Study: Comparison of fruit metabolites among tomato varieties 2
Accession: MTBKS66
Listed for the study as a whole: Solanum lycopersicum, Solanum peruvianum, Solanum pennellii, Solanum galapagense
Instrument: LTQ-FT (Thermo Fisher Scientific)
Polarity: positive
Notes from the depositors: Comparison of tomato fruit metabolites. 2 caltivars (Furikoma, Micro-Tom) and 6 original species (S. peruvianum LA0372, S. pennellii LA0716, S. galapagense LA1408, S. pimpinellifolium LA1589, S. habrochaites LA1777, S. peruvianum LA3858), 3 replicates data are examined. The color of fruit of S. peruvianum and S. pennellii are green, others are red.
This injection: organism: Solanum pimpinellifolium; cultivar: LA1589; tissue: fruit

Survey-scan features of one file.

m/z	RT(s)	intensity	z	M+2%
239.212	1528	1.5e4	-	-
236.177	1528	6.0e3	-	-
469.354	1530	2.3e4	-	-
937.239	1534	7.2e4	1	-
618.305	1534	1.9e4	-	-
612.207	1534	7.7e3	-	-
503.212	1536	4.9e4	-	-
379.038	1538	6.1e4	1	-
284.127	1540	7.1e4	-	-
619.208	1540	5.6e4	-	-
965.459	1540	4.9e4	-	-
143.118	1540	1.3e4	-	-
224.186	1542	2.0e4	-	-
236.184	1544	5.5e4	-	-
567.249	1546	7.1e4	-	-
892.400	1546	3.1e4	1	-
561.290	1546	1.3e4	-	-
252.217	1549	1.1e4	-	-
294.264	1549	9.9e3	-	-
541.264	1551	7.1e4	-	-
523.253	1551	3.6e4	-	-
893.344	1554	2.7e4	-	-
812.420	1554	8.2e3	-	-
379.040	1556	4.8e4	-	-
239.212	1556	1.5e4	-	-
198.185	1556	1.3e4	-	-
810.379	1558	1.4e4	-	-
618.305	1562	6.0e4	-	-
612.208	1562	7.5e3	-	-
540.603	1564	1.4e4	-	-
1140.652	1564	1.3e4	-	-
380.039	1564	5.7e3	-	-
198.185	1566	1.4e4	-	-
195.088	1566	1.0e4	-	-
266.233	1568	3.9e4	-	-
142.097	1570	7.4e4	-	-
922.411	1570	3.3e4	-	-
391.284	1570	9.8e3	-	-
1101.659	1572	8.6e3	-	-
540.938	1574	9.9e3	-	-
142.097	1575	7.3e4	-	-
1119.725	1575	2.0e4	-	-
609.240	1577	4.8e3	-	-
609.270	1579	6.5e4	-	-
610.212	1579	7.1e3	-	-
376.042	1581	2.5e4	-	-
1118.685	1581	7.0e3	-	-
523.253	1585	6.9e4	1	-
558.291	1585	5.0e4	-	-
541.256	1585	4.5e4	-	-
607.264	1585	1.0e4	-	-
380.042	1588	6.3e3	-	-
377.042	1590	5.7e4	-	-
249.206	1590	2.9e4	-	-
239.212	1592	1.4e4	-	-
294.264	1594	1.2e4	-	-
812.415	1594	8.3e3	-	-
252.217	1594	6.7e3	-	-
344.149	1596	4.7e4	-	-
432.241	1598	3.7e4	-	-
289.071	1598	2.7e4	-	-
378.042	1598	8.5e3	-	-
236.184	1600	5.6e4	-	-
469.353	1600	2.7e4	1	-
609.291	1600	2.6e4	-	-
611.277	1602	8.7e3	-	-
609.270	1606	7.0e4	-	-
266.233	1606	3.2e4	-	-
324.207	1609	9.3e3	-	-
541.281	1611	2.3e4	-	-
610.211	1611	8.0e3	-	-
641.186	1613	3.4e4	-	-
908.431	1613	3.2e4	1	-
199.029	1613	7.8e3	-	-
812.417	1615	1.1e4	-	-
249.206	1617	3.0e4	-	-
224.186	1617	1.9e4	-	-
308.000	1617	1.6e4	-	-
1101.660	1617	7.9e3	-	-
378.045	1617	6.3e3	-	-
470.357	1620	9.9e3	-	-
540.603	1620	7.7e3	-	-
475.290	1622	7.3e4	-	-
142.098	1622	7.2e4	-	-
610.273	1622	2.8e4	-	-
541.281	1622	2.3e4	-	-
309.998	1622	1.4e4	-	-
725.445	1622	1.2e4	-	-
379.038	1624	6.3e4	-	-
540.946	1624	5.4e4	-	-
376.042	1626	2.7e4	1	-
142.097	1628	6.8e4	-	-
581.156	1632	1.8e4	-	-
641.249	1632	1.7e4	-	-
725.446	1632	1.3e4	-	-
391.284	1637	1.0e4	-	-
266.232	1639	3.5e4	-	-
236.184	1643	4.8e4	-	-
540.603	1645	1.1e4	-	-
379.038	1648	6.3e4	-	-
207.159	1648	1.1e4	-	-
611.175	1650	3.2e4	-	-
239.212	1650	1.6e4	-	-
610.294	1650	7.7e3	-	-
545.943	1652	1.2e4	-	-
309.997	1656	1.3e4	-	-
1123.676	1660	1.9e4	-	-
249.206	1663	3.3e4	-	-
142.096	1663	4.2e3	-	-
266.232	1665	3.2e4	-	-
198.185	1665	1.1e4	-	-
380.041	1665	6.2e3	-	-
236.184	1667	5.4e4	-	-
1139.650	1667	1.8e4	-	-
810.377	1667	1.5e4	-	-
1120.726	1669	9.1e3	-	-
379.042	1671	5.1e3	-	-
541.281	1674	2.5e4	-	-
1124.678	1674	1.5e4	-	-
195.087	1674	1.1e4	-	-
470.357	1674	8.4e3	-	-
812.417	1674	7.7e3	-	-
252.217	1674	5.0e3	-	-
810.878	1676	1.1e4	-	-
266.232	1678	3.3e4	-	-
309.997	1682	1.3e4	-	-
207.159	1682	9.7e3	-	-
377.046	1682	4.3e3	-	-
540.612	1684	7.4e4	3	-
377.041	1684	7.0e4	-	-
834.407	1684	6.4e3	-	-
758.568	1687	1.4e4	-	-
545.943	1689	9.8e3	-	-
376.041	1691	2.1e4	-	-
198.185	1691	1.5e4	-	-
143.118	1691	1.4e4	-	-
378.046	1691	7.4e3	-	-
1125.679	1691	6.0e3	-	-
142.097	1693	6.3e4	-	-
294.263	1693	9.4e3	-	-
249.206	1696	2.3e4	-	-
377.034	1698	7.0e3	-	-
470.356	1707	7.4e3	-	-
485.238	1709	2.5e4	-	-
526.264	1709	1.9e4	-	-
236.184	1710	5.6e4	-	-
266.232	1710	3.3e4	-	-
379.039	1712	5.3e4	-	-
142.097	1719	6.0e4	-	-
609.298	1719	7.0e3	-	-
391.284	1723	8.7e3	-	-
224.186	1725	1.6e4	-	-
198.185	1725	1.5e4	-	-
142.097	1727	6.9e4	-	-
382.029	1727	1.6e4	-	-
207.159	1727	1.1e4	-	-
645.291	1729	5.7e4	-	-
469.353	1729	2.9e4	-	-
199.029	1729	8.9e3	-	-
1120.723	1729	7.8e3	-	-
568.324	1729	6.1e3	-	-
142.098	1731	6.1e4	-	-
313.237	1731	1.4e4	-	-
198.185	1731	1.4e4	-	-
143.118	1731	1.3e4	-	-
309.997	1731	1.1e4	-	-
818.913	1733	1.3e4	-	-
541.281	1735	2.4e4	-	-
267.236	1735	8.8e3	-	-
378.045	1735	6.4e3	-	-
380.042	1738	7.4e3	-	-
612.208	1742	5.9e3	-	-
379.042	1744	5.5e3	-	-
271.188	1746	7.4e3	-	-
611.276	1746	5.3e3	-	-
309.997	1748	1.5e4	-	-
470.356	1748	1.0e4	-	-
142.098	1750	6.4e4	-	-
244.191	1752	5.4e4	-	-
266.232	1752	3.3e4	-	-
469.353	1756	2.8e4	-	-
545.943	1756	1.3e4	-	-
812.417	1758	1.1e4	-	-
1103.700	1760	1.5e4	-	-
377.045	1760	4.6e3	-	-
143.118	1762	1.2e4	-	-
380.041	1762	9.0e3	-	-
236.184	1767	5.3e4	-	-
249.206	1767	3.2e4	-	-
746.377	1767	2.5e4	-	-
379.038	1769	6.6e4	-	-
142.098	1769	5.7e4	-	-
584.263	1773	4.0e4	-	-
550.313	1773	2.4e4	-	-
810.934	1778	7.1e3	-	-
1102.660	1778	6.1e3	-	-
224.185	1780	1.2e4	-	-
1118.685	1780	8.1e3	-	-
235.182	1782	2.5e4	-	-
540.604	1782	1.1e4	-	-
